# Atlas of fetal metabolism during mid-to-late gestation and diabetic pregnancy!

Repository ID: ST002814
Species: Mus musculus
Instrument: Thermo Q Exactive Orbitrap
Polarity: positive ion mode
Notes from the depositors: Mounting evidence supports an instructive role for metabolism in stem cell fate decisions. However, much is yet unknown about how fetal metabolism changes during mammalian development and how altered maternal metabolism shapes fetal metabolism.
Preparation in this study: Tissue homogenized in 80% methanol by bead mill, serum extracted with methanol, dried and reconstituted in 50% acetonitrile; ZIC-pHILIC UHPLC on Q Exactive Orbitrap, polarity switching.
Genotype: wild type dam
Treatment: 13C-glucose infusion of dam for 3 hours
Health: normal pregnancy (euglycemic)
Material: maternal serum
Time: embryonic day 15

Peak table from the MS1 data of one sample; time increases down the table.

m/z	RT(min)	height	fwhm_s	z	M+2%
130.0496	10.26	3.0e4	50	-	-
155.1063	10.26	2.4e4	104	-	-
133.0275	10.32	1.5e5	22	-	-
248.0211	10.32	1.4e5	19	-	-
523.0838	10.32	9.1e4	19	-	-
147.0760	10.32	5.5e4	47	-	-
230.9943	10.32	4.5e4	16	-	-
721.1001	10.32	3.9e4	28	-	-
429.0103	10.32	3.7e4	28	-	-
309.0916	10.37	2.0e5	22	-	-
371.0194	10.37	7.5e4	32	-	-
156.0765	10.37	5.9e4	317	-	-
256.2625	10.37	3.9e4	370	-	-
275.0871	10.37	2.8e4	44	-	-
102.0916	10.37	2.6e4	383	-	-
144.0653	10.37	2.2e4	337	-	-
228.1954	10.37	1.9e4	70	-	-
137.9828	10.42	4.6e4	28	-	-
132.1017	10.42	4.3e4	100	-	-
329.0039	10.42	2.5e4	64	-	-
158.1537	10.42	2.2e4	370	-	-
188.1754	10.42	1.6e4	74	-	-
223.0957	10.42	1.5e4	57	-	-
727.1170	10.48	8.8e4	31	1	-
294.0416	10.48	6.3e4	16	-	-
314.9268	10.48	4.9e4	60	-	-
212.0601	10.48	4.7e4	38	-	-
252.9767	10.48	4.1e4	28	-	-
241.1537	10.48	3.7e4	90	-	-
205.1291	10.48	3.6e4	25	-	-
449.0750	10.48	3.4e4	31	-	-
609.1449	10.48	3.3e4	70	-	-
451.0015	10.48	2.3e4	22	-	-
354.0395	10.48	2.3e4	25	-	-
199.1689	10.48	2.3e4	84	-	-
235.1685	10.48	1.8e4	357	-	-
435.0276	10.53	6.2e4	31	-	-
315.0136	10.53	5.2e4	22	-	-
526.1661	10.53	5.0e4	86	-	-
383.2159	10.53	3.1e4	70	-	-
90.0553	10.53	2.5e4	87	-	-
173.0918	10.53	2.2e4	183	-	-
160.0964	10.53	1.9e4	351	-	-
159.0760	10.53	1.7e4	25	-	-
292.9591	10.58	2.4e5	22	-	-
136.0213	10.58	5.8e4	306	-	-
176.9611	10.58	3.7e4	31	-	-
180.0861	10.58	3.0e4	351	-	-
86.0604	10.58	2.4e4	70	-	-
252.1438	10.58	2.2e4	61	-	-
142.0860	10.58	1.8e4	82	-	-
168.1227	10.58	1.6e4	48	-	-
193.9875	10.58	1.5e4	22	-	-
292.9678	10.63	3.2e5	18	-	-
266.9655	10.63	1.1e5	31	-	-
315.0935	10.63	5.9e4	18	-	-
175.0232	10.63	5.7e4	15	-	-
195.0408	10.63	3.2e4	15	-	-
294.1324	10.63	2.5e4	18	-	-
315.1141	10.63	2.1e4	32	-	-
434.3330	10.63	2.0e4	78	-	-
415.0314	10.63	1.6e4	48	-	-
246.1330	10.63	1.5e4	58	-	-
212.1485	10.63	1.4e4	61	-	-
212.0672	10.68	3.2e5	18	-	-
216.0190	10.68	2.6e5	25	-	-
193.0339	10.68	1.8e5	18	-	-
116.0706	10.68	1.8e5	9	-	-
217.0224	10.68	1.7e5	22	-	-
213.0705	10.68	1.1e5	18	1	-
147.0284	10.68	9.5e4	18	-	-
230.9896	10.68	8.3e4	25	-	-
276.1951	10.68	7.2e4	89	1	-
218.0258	10.68	5.8e4	25	-	-
283.9923	10.68	5.7e4	28	-	-
194.0373	10.68	5.3e4	18	-	-
407.0419	10.68	3.6e4	12	-	-
334.9641	10.68	3.5e4	19	-	-
240.1417	10.68	3.5e4	83	-	-
139.0023	10.68	3.4e4	18	-	-
269.9763	10.68	2.8e4	28	-	-
231.9929	10.68	2.5e4	19	-	-
288.9482	10.68	2.5e4	22	-	-
129.0180	10.68	2.3e4	15	-	-
228.1224	10.68	2.2e4	75	-	-
148.0318	10.68	2.2e4	15	-	-
287.0023	10.68	1.8e4	25	-	-
268.0651	10.68	1.7e4	16	-	-
171.1373	10.68	1.7e4	72	-	-
238.0917	10.68	1.5e4	12	-	-
248.1693	10.68	1.2e4	109	-	-
293.1462	10.73	2.5e5	28	-	-
308.0902	10.73	7.1e4	91	-	-
315.2255	10.73	5.3e4	37	-	-
315.1450	10.73	5.2e4	44	-	-
315.1340	10.73	4.0e4	29	-	-
230.1395	10.73	3.5e4	94	-	-
315.0382	10.73	1.9e4	16	-	-
523.0695	10.73	1.8e4	22	-	-
257.1491	10.73	1.7e4	48	-	-
429.0232	10.73	1.7e4	29	-	-
543.1334	10.73	1.5e4	22	-	-
115.0754	10.73	1.2e4	69	-	-
146.1172	10.73	1.1e4	45	-	-
545.1357	10.78	4.5e4	19	-	-
253.0461	10.78	3.4e4	19	-	-
219.0291	10.78	1.6e4	12	-	-
136.0424	10.78	1.5e4	65	-	-
526.1080	10.78	1.1e4	22	-	-
392.2862	10.78	1.1e4	49	-	-
315.0188	10.84	7.3e4	45	-	-
122.0269	10.84	7.0e4	99	-	-
133.0798	10.84	4.6e4	35	-	-
163.1073	10.84	4.0e4	32	-	-
133.1383	10.84	3.6e4	16	-	-
363.1531	10.84	3.6e4	13	-	-
265.1863	10.84	2.1e4	13	-	-
290.2677	10.84	1.3e4	52	-	-
213.1206	10.84	1.3e4	16	-	-
115.0866	10.89	3.3e5	22	1	-
155.0787	10.89	8.9e4	22	-	-
344.1838	10.89	8.8e4	26	1	-
509.1710	10.89	5.7e4	25	-	-
177.0866	10.89	4.0e4	22	-	-
136.1069	10.89	3.4e4	22	-	-
134.0940	10.89	3.3e4	22	-	-
529.0874	10.89	2.7e4	45	-	-
347.1047	10.89	2.1e4	16	-	-
531.1522	10.89	1.8e4	16	-	-
372.0699	10.89	1.5e4	52	-	-
280.1617	10.89	1.3e4	70	-	-
293.1337	10.94	2.7e4	36	-	-
293.0551	10.94	2.0e4	26	-	-
449.1440	10.94	1.7e4	23	-	-
70.0656	10.94	1.3e4	16	-	-
741.2326	10.94	1.1e4	16	-	-
252.9710	10.94	1.1e4	56	-	-
357.2485	10.94	9.9e3	13	-	-
133.1143	11.00	3.6e4	19	-	-
325.1422	11.00	1.4e4	329	-	-
299.1047	11.00	1.3e4	29	-	-
717.2750	11.00	1.2e4	23	-	-
447.3452	11.00	1.1e4	43	-	-
171.0530	11.00	9.8e3	54	-	-
184.1327	11.00	8.7e3	50	-	-
296.2576	11.00	8.0e3	33	-	-
293.1529	11.05	2.0e5	26	-	-
293.0381	11.05	1.5e5	16	-	-
315.1404	11.05	7.2e4	26	1	-
315.2297	11.05	6.8e4	39	-	-
315.0977	11.05	6.5e4	58	-	-
315.1031	11.05	2.9e4	45	-	-
315.0019	11.05	1.9e4	23	-	-
294.2362	11.05	1.9e4	33	-	-
190.0494	11.05	1.4e4	332	-	-
189.1342	11.11	1.7e5	23	1	-
292.9594	11.11	1.2e5	20	-	-
315.0593	11.11	6.1e4	52	-	-
172.1157	11.11	5.6e4	369	-	-
645.1245	11.11	2.7e4	29	-	-
623.1336	11.11	2.4e4	26	-	-
722.0677	11.11	2.3e4	36	-	-
901.2291	11.11	2.1e4	16	-	-
318.0870	11.11	2.1e4	48	-	-
631.1258	11.11	1.5e4	29	-	-
208.1902	11.11	1.4e4	329	-	-
818.2541	11.11	1.2e4	16	-	-
284.2939	11.11	9.5e3	47	-	-
220.1816	11.11	9.1e3	57	-	-
201.1592	11.11	8.8e3	50	-	-
186.1063	11.11	8.5e3	33	-	-
141.1271	11.11	7.1e3	37	-	-
629.1505	11.16	1.3e5	33	1	-
293.2249	11.16	9.5e4	20	-	-
314.9322	11.16	6.3e4	42	-	-
315.0136	11.16	5.2e4	23	-	-
177.1018	11.16	2.2e4	47	-	-
212.0587	11.16	1.8e4	23	-	-
586.1899	11.16	1.6e4	16	-	-
527.1685	11.16	1.2e4	20	-	-
176.0921	11.16	1.1e4	60	-	-
335.0849	11.16	1.0e4	26	-	-
453.2175	11.21	2.4e5	16	1	-
161.0734	11.21	4.0e4	10	-	-
161.1055	11.21	3.2e4	23	-	-
144.1015	11.21	2.8e4	50	-	-
161.1515	11.21	2.8e4	23	-	-
393.0556	11.21	2.8e4	61	-	-
339.0364	11.21	2.2e4	55	-	-
475.1997	11.21	1.9e4	17	-	-
160.0754	11.21	1.8e4	50	-	-
551.1844	11.21	1.3e4	13	-	-
157.1696	11.21	1.1e4	40	-	-
200.1833	11.21	9.3e3	47	-	-
330.2013	11.21	9.0e3	19	-	-
148.0601	11.21	8.7e3	44	-	-
372.2149	11.27	6.6e4	20	1	-
162.1251	11.27	3.1e4	17	-	-
293.0645	11.27	2.9e4	36	-	-
353.0346	11.27	2.7e4	40	-	-
